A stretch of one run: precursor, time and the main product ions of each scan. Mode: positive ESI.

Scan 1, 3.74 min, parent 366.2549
58.9146	4
88.1083	32
88.1122	59
88.1162	55
88.1189	32
282.1871	9
349.2873	4
366.2508	27
366.2589	100

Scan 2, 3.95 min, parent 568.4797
465.2298	13
533.4525	9
546.3543	9
551.4620	22
568.4728	74
568.4796	100

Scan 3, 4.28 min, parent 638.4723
133.0880	5
638.4676	100
638.4783	85

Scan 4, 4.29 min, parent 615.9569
607.4239	6
607.4343	6
607.4448	6
607.4866	4
607.9533	4
615.9537	57
615.9642	100

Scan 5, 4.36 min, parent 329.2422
98.9843	16
98.9885	16
174.9851	16
174.9888	28
174.9963	24
176.9888	20
250.9994	20
252.9933	44
252.9978	20
253.0046	28
329.2379	100

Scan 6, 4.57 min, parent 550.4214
541.8983	28
541.9213	22
550.4138	67
550.4238	100

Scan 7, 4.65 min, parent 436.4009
149.0248	28
391.2719	44
391.2803	72
391.2887	100
419.3599	58
419.3657	86
419.3831	58
436.3949	44
436.4008	44
436.4067	72

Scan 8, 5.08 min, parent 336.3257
301.2899	10
319.2820	10
319.2971	25
319.3098	15
336.3251	100

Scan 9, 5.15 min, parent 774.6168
219.1244	5
413.2694	5
535.3737	5
582.7852	5
684.9983	5
687.1670	5
691.3586	5
712.8132	10
712.8698	5
715.0142	5
774.6116	91
774.6194	100

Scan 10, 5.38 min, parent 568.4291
476.3730	12
551.4518	19
551.4650	25
568.4220	87
568.4321	100

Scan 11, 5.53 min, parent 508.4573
491.4065	21
491.4128	31
491.4253	53
491.4315	42
491.4535	16
508.4556	74
508.4619	100

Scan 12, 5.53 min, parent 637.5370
59.0599	22
637.5297	100
637.5369	93
637.5440	100

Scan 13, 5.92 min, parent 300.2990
89.0629	10
133.0815	10
133.0864	20
283.1653	50
283.1725	100
283.1796	80
283.1843	65
283.2485	10
300.2999	10

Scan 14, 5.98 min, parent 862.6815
818.9158	10
862.6750	100
862.6833	40

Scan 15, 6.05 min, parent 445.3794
59.0601	50
59.0655	100
341.0107	38
341.0160	38
341.0290	38
428.3749	24
429.0800	24

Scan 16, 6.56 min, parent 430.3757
59.0609	5
165.0882	10
430.3802	100

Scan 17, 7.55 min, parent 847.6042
126.1081	9
184.0673	9
723.8602	9
724.5142	9
741.8560	9
756.1825	9
787.8657	9
847.5917	91
847.6000	91
847.6082	100

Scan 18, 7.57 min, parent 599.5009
137.1318	2
597.6038	4
597.6452	4
599.5015	100

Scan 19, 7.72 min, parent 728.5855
184.0749	4
667.1549	4
667.3118	4
668.8968	4
685.5859	4
726.3127	7
728.5762	67
728.5877	100
728.5953	58

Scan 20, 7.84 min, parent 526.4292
177.1147	5
229.1805	5
275.2175	5
286.9423	5
356.8699	5
384.7359	5
402.8953	5
420.9485	5
421.9550	5
422.8523	5
467.9135	5
468.1153	5
482.9222	5
509.4257	11
509.4895	11
526.4252	100
526.4350	50

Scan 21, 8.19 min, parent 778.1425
146.9746	50
719.4552	100

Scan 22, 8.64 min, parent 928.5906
651.5115	39
651.5223	43
651.5295	48
651.5367	33
651.5475	42
911.5355	18
911.5441	27
911.5612	36
911.5696	30
911.5825	30
928.5966	100

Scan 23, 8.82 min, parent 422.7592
367.1739	13
367.1820	23
367.1874	36
367.1982	33
405.1416	7
422.7593	100

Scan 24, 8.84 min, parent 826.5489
184.0751	5
826.5416	80
826.5497	100

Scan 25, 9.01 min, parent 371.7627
135.1140	7
355.1101	22
356.0746	14
371.7604	100

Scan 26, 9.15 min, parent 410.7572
343.1829	30
343.1881	35
343.1960	55
343.2012	40
343.2090	15
410.7516	50
410.7573	70
410.7630	100

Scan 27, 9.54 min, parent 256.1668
127.0893	10
133.0869	20
151.0971	10
196.9205	10
214.1525	10
239.1425	65
239.1491	100
239.1556	45
256.1651	20
256.1696	30

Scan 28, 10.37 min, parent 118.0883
58.0689	11
72.0801	11
86.0952	11
86.1004	15
100.1122	7
101.1213	11
118.0882	100

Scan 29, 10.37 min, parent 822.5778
762.4455	15
762.4728	26
762.4885	15
772.5756	11
772.5874	15
822.5746	31
822.5827	100

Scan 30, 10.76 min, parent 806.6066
806.4805	7
806.5406	28
806.5527	21
806.5607	46
806.5888	68
806.6049	86
806.6129	64
806.6209	100
806.6329	43
806.6450	32
806.8818	3
807.0423	7
807.0985	3

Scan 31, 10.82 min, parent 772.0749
760.5764	35
760.5880	35
761.5663	48
761.5781	91
761.5859	100
761.5937	78
761.6093	39
772.0635	87
772.0714	82
772.0831	91

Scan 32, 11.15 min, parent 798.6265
184.0731	6
798.6239	100

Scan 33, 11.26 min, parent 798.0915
786.5732	46
786.5851	71
786.5931	79
786.6010	86
786.6208	39
787.5880	32
787.5959	32
787.6039	49
787.6118	32
798.0828	85
798.0947	100

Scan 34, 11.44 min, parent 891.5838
86.1015	3
808.5712	7
809.5920	7
831.5848	7
891.5818	89
891.5944	100

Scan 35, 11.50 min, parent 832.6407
774.5936	35
774.6014	44
774.6211	22
832.6325	60
832.6406	100
832.6529	81

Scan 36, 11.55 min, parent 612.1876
355.0619	8
417.0404	8
612.1794	100
612.1864	52

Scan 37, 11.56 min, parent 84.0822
56.0580	7
84.0801	100
84.0827	55
84.0853	55

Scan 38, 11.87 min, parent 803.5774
745.5872	54
745.6026	39
745.6180	25
803.5658	85
803.5738	100
803.5858	100

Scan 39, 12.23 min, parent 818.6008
796.6209	7
818.5917	75
818.6038	100

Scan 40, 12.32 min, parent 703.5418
184.0692	5
703.5408	100
703.5520	72

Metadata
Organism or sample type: Homo sapiens
Preparation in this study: Plasma lipid extraction; UPLC (ACQUITY H-Class) coupled to TripleTOF 5600 mass spectrometer.
Material: plasma
Project: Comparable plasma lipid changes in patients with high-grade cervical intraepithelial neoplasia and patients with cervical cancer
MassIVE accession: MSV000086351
